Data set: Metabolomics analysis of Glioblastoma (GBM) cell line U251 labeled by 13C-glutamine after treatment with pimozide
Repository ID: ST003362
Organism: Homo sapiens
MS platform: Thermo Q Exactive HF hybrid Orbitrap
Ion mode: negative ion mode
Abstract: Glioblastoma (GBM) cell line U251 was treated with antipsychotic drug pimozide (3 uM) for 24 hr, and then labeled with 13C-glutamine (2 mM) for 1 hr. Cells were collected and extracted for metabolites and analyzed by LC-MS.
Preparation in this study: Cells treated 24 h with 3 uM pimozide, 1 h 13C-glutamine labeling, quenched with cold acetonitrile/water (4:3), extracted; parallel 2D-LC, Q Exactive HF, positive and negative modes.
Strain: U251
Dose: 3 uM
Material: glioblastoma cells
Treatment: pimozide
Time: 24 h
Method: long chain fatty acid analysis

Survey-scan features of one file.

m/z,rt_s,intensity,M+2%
562.313,726,7.2e5,-
480.310,727,6.7e7,5
580.235,727,1.5e6,12
325.184,727,2.4e7,4
623.322,727,7.7e6,7
453.297,727,1.0e6,-
664.423,728,1.2e6,-
225.186,729,1.1e7,3
524.299,729,3.9e6,6
385.260,729,9.0e5,-
371.244,729,7.4e5,-
349.124,729,7.3e5,-
530.325,729,2.5e6,6
524.352,730,1.5e6,-
596.334,730,7.6e5,-
584.384,730,2.4e6,-
523.349,730,4.7e6,-
537.364,730,4.3e6,6
568.363,731,4.7e7,6
582.378,731,3.6e7,-
433.141,731,3.2e6,5
565.364,731,2.4e6,14
508.340,731,9.3e5,8
533.288,732,1.6e6,-
548.299,732,1.6e6,-
249.186,732,3.3e6,-
618.379,733,1.2e6,-
632.395,733,7.9e5,11
635.322,733,4.9e6,8
536.299,734,8.7e5,-
397.308,734,1.2e6,5
506.325,735,9.1e5,-
213.186,736,4.7e6,1
599.321,737,8.8e6,7
297.244,737,2.4e6,-
271.228,738,2.3e6,10
623.322,738,8.1e6,8
608.394,738,1.6e6,7
594.378,738,2.3e6,7
372.161,739,1.4e6,4
237.186,740,9.7e5,-
690.438,741,1.3e6,-
611.322,741,1.8e6,8
557.289,742,1.4e6,-
649.338,742,8.5e5,7
509.289,743,2.1e7,8
530.325,743,3.9e6,6
609.215,743,1.8e6,15
269.212,743,9.7e5,-
295.228,743,8.3e5,-
249.186,743,1.2e6,-
533.288,744,3.0e6,-
546.281,744,1.1e6,-
559.305,744,1.9e6,11
524.299,744,3.7e7,6
373.260,745,2.1e6,-
387.276,745,2.1e6,-
367.216,745,2.1e6,-
464.279,745,1.1e6,3
506.289,745,1.3e6,-
618.379,746,4.8e6,9
632.395,746,3.4e6,10
535.304,746,2.1e6,-
388.156,746,1.2e6,4
388.253,746,4.5e6,-
389.256,746,1.0e6,-
225.186,746,3.8e6,5
601.326,747,4.1e6,-
599.321,747,5.9e7,-
241.160,748,2.7e6,-
372.161,748,9.9e5,4
699.248,748,2.3e6,13
600.323,748,1.8e7,-
433.103,749,1.1e6,24
387.098,749,1.0e6,-
415.322,750,1.3e6,-
574.316,750,2.3e6,-
554.383,750,8.1e6,6
568.399,750,5.4e6,7
506.325,751,3.0e6,-
690.439,751,9.4e5,10
358.297,752,8.2e5,8
344.281,752,1.3e6,5
575.319,752,7.4e5,-
297.244,754,1.7e6,-
591.379,754,7.3e5,-
594.379,754,1.6e7,8
608.393,754,1.1e7,7
241.160,755,8.8e5,-
464.315,756,2.6e7,4
649.337,757,4.7e6,-
373.260,757,3.3e6,10
387.276,757,3.1e6,12
552.367,759,5.2e6,-
566.384,759,3.1e6,-
368.281,759,1.1e6,-
549.365,759,9.0e5,7
388.156,760,2.8e6,4
538.315,761,8.6e5,-
506.325,761,7.2e5,-
297.244,761,1.3e6,-
411.243,761,7.6e5,-
594.379,764,2.2e6,-
608.394,764,1.3e6,8
227.202,767,1.2e6,-
387.276,768,1.6e6,-
373.260,768,1.3e6,-
489.359,770,8.6e5,12
503.374,770,7.4e5,12
251.202,771,2.7e7,7
255.215,771,8.9e5,-
692.453,772,7.5e5,-
271.228,773,9.1e6,2
558.321,773,1.6e6,7
307.195,774,2.8e6,4
582.378,774,9.8e5,7
239.202,774,2.4e6,-
297.244,776,1.4e6,3
337.206,778,2.2e6,-
574.316,780,5.3e6,7
321.244,780,2.1e6,5
227.202,781,4.7e6,1
421.227,781,1.3e6,-
239.202,782,1.6e7,2
370.297,783,2.8e6,6
384.312,783,1.6e6,7
620.395,784,1.2e6,8
423.276,785,1.4e6,6
437.292,785,1.0e6,5
372.276,786,1.4e6,7
386.292,787,1.0e6,-
585.342,788,1.4e6,-
297.244,788,8.7e5,-
551.318,788,8.3e5,-
649.337,789,1.7e7,8
309.205,789,1.3e6,-
231.215,789,8.9e5,-
295.189,789,8.3e5,-
227.202,789,5.7e7,4
455.411,789,1.9e6,10
535.304,789,9.6e5,13
273.207,789,9.0e5,3
694.432,789,9.2e5,-
550.315,789,2.9e6,-
708.448,789,7.2e5,-
634.411,791,1.2e6,9
620.395,791,1.9e6,-
251.202,792,6.4e7,2
503.411,792,1.5e6,8
319.189,792,1.1e6,-
297.207,792,8.4e5,-
333.205,792,8.0e5,-
321.244,793,1.4e6,9
423.276,794,9.8e5,6
437.291,794,8.6e5,7
299.259,795,1.4e6,-
718.469,795,8.5e5,-
338.271,795,9.5e5,9
339.200,796,1.1e7,4
399.276,796,8.3e5,-
255.176,796,1.8e7,2
277.217,798,1.0e6,3
301.218,800,2.6e6,3
241.218,800,7.6e5,-
625.338,800,2.0e6,8
507.269,801,1.0e6,12
553.274,801,9.1e5,13
347.259,803,8.0e5,-
297.244,803,1.4e6,3
255.176,804,6.7e6,2
720.448,806,1.2e6,13
399.276,806,8.3e5,-
277.217,808,3.5e6,3
339.291,808,8.1e5,3
297.244,810,1.9e6,2
375.276,810,9.5e6,15
389.291,810,8.2e6,15
646.410,815,1.3e6,9
277.217,817,6.4e6,9
596.394,818,3.0e6,7
610.410,818,1.7e6,8
433.334,818,2.0e6,-
381.232,819,2.9e6,4
265.217,819,2.3e6,2
323.259,819,9.0e5,11
425.304,820,3.7e6,35
255.223,820,2.1e6,-
529.280,820,1.4e6,7
451.354,820,1.1e6,-
543.296,820,1.1e6,7
335.221,820,1.0e6,-
452.323,820,7.2e5,4
257.231,820,9.7e5,-
253.217,820,3.4e7,-
435.333,820,2.9e7,5
449.349,820,2.5e7,-
643.553,820,6.1e6,15
432.334,820,3.4e6,-
321.205,820,8.6e5,4
299.223,820,8.4e5,-
406.950,821,9.1e5,84
389.291,823,8.2e6,12
375.276,823,6.9e6,12
365.247,824,8.8e5,29
583.495,824,1.7e6,20
241.218,826,1.3e7,2
511.304,827,1.0e6,6
433.317,827,2.9e6,-
447.333,827,2.0e6,-
651.352,829,8.1e5,-
495.442,831,1.2e6,-
253.218,831,1.5e8,2
507.442,832,9.7e6,8
299.223,832,4.0e6,-
335.221,832,2.2e6,-
321.205,832,1.9e6,-
534.356,832,1.7e6,8
353.142,832,1.5e6,-
529.423,832,1.1e6,-
641.537,832,2.6e6,12
697.359,832,1.3e6,12
423.288,832,9.8e5,-
447.333,833,4.2e6,-
434.321,833,1.4e6,-
433.317,833,5.5e6,-
622.411,835,6.1e6,8
636.426,835,3.4e6,8
299.259,837,1.8e6,13
390.269,837,1.1e6,-
582.414,838,1.1e6,-
241.218,838,3.4e7,2
483.442,838,9.0e5,7
287.223,839,8.9e5,-
425.258,839,1.3e6,5
597.510,840,1.7e6,13
255.233,840,8.5e5,-
391.262,840,1.3e6,34
277.217,840,7.3e5,-
401.291,841,1.6e7,7
415.307,841,1.2e7,7
398.292,841,1.3e6,6
297.244,841,1.1e6,-
425.291,841,1.5e6,7
439.307,841,9.9e5,8
508.305,843,9.1e5,-
492.346,843,4.5e6,5
327.233,844,1.8e7,3
580.399,845,1.3e6,-
461.349,847,6.4e6,5
475.364,847,4.5e6,5
253.217,847,3.3e6,-
672.426,847,7.6e5,11
372.312,849,1.4e6,-
386.328,849,7.8e5,-
425.291,850,1.3e6,8
439.307,850,1.0e6,-
303.233,851,3.7e7,3
371.221,851,8.0e5,5
321.211,852,2.8e6,-
659.527,852,9.7e5,16
469.284,852,8.1e5,-
401.291,852,1.2e7,7
415.307,852,1.1e7,7
391.262,852,1.1e6,34
635.527,852,8.1e5,-
398.292,852,1.0e6,7
279.233,853,1.4e7,-
351.221,853,1.3e6,7
281.239,854,7.3e5,28
451.307,854,1.8e6,8
465.322,854,1.2e6,-
291.233,862,1.1e6,6
303.233,862,3.2e6,6
451.307,864,1.2e6,-
465.322,864,8.8e5,8
325.275,864,8.9e5,5
648.426,865,1.3e6,10
662.442,865,7.4e5,11
559.474,865,1.3e6,13
279.233,866,5.1e7,4
325.239,866,1.2e6,2
347.221,866,1.0e6,-
361.236,866,8.4e5,6
255.233,867,1.8e6,2
267.233,867,2.1e7,-
375.312,867,1.1e6,-
329.249,869,8.2e6,4
299.259,869,1.4e6,-
427.323,871,1.1e6,-
305.249,874,1.4e6,6
279.233,875,2.5e7,-
433.334,875,8.0e5,-
267.233,878,2.3e7,2
784.997,878,9.7e6,12
799.012,878,2.8e6,-
781.997,878,7.9e5,-
313.239,878,7.6e5,-
335.221,878,7.6e5,-
349.236,878,7.2e5,-
255.233,878,9.9e6,-
239.060,880,1.1e7,-
223.029,880,2.5e6,-
240.060,880,2.1e6,-
507.122,880,1.3e6,32
241.056,880,1.1e6,-
373.296,882,3.4e6,4
359.281,882,2.5e6,-
569.516,883,2.4e6,9
349.252,883,7.9e5,36
301.239,885,7.6e6,-
305.249,885,4.6e6,-
255.233,885,2.2e8,2
355.158,885,9.0e6,7
337.236,885,3.6e6,-
673.580,885,1.1e6,13
492.309,885,1.2e6,-
511.473,885,2.0e7,8
306.253,885,1.0e6,-
302.242,885,1.4e6,-
533.455,886,1.3e6,-
594.396,886,1.1e6,-
338.240,886,7.2e5,-
323.221,886,2.1e6,-
653.303,887,3.8e6,9
395.248,891,1.8e6,-
329.249,893,6.8e6,4
401.328,893,1.8e6,-
387.312,893,9.6e5,5
313.239,894,8.8e5,-
655.423,894,1.2e6,11
403.307,902,8.0e5,7
355.265,904,1.4e6,5
305.249,905,4.0e7,5
373.236,905,9.8e5,-
611.506,905,8.2e5,17
399.312,905,2.1e6,5
385.296,905,2.0e6,4
621.548,907,9.0e5,14
467.338,908,7.8e5,-
453.322,908,1.1e6,13
293.249,909,8.3e5,-
382.177,910,1.2e6,-
381.174,910,4.2e6,-
281.249,911,1.6e8,3
563.505,911,1.3e7,11
327.254,911,6.8e6,-
363.252,911,2.5e6,-
349.236,911,2.1e6,-
439.274,911,1.5e6,-
585.487,911,1.3e6,-
285.262,911,8.3e5,-
453.335,912,9.3e5,-
699.617,913,2.7e6,12
463.364,913,4.3e6,6
477.380,913,3.3e6,-
664.457,914,1.0e6,9
650.442,914,1.7e6,9
639.558,915,1.6e6,13
403.307,915,4.3e6,-
417.323,915,4.0e6,5
333.271,916,1.1e6,-
331.265,917,2.4e7,-
293.249,917,1.2e6,-
453.323,917,9.0e5,-
327.254,922,8.3e5,-
281.249,922,2.0e7,2
269.249,923,1.3e7,2
381.338,923,8.4e5,4
483.300,923,1.2e6,8
396.349,923,9.9e5,-
681.299,927,1.2e7,-
695.315,928,7.1e6,-
682.302,928,4.7e6,4
678.300,928,9.0e5,10
753.230,928,8.1e5,-
319.265,929,2.1e6,7
269.249,929,1.2e7,2
307.265,934,7.9e6,5
429.340,934,1.4e6,-
717.521,936,2.1e6,15
731.537,936,9.7e5,15
676.459,936,1.0e6,11
307.265,939,1.0e7,5
331.265,943,2.1e6,5
473.283,944,7.5e6,5
357.280,949,4.3e6,6
295.265,949,2.9e6,2
307.265,950,4.0e6,5
333.280,959,1.4e6,6
333.280,967,2.6e7,7
379.285,967,7.6e5,8
401.328,968,1.1e6,5
387.312,968,9.9e5,5
625.579,969,1.2e6,-
377.283,969,7.2e5,-
569.543,971,1.0e6,-
283.265,971,1.2e8,2
567.536,971,1.2e7,-
383.190,971,9.5e6,7
329.270,971,7.1e6,3
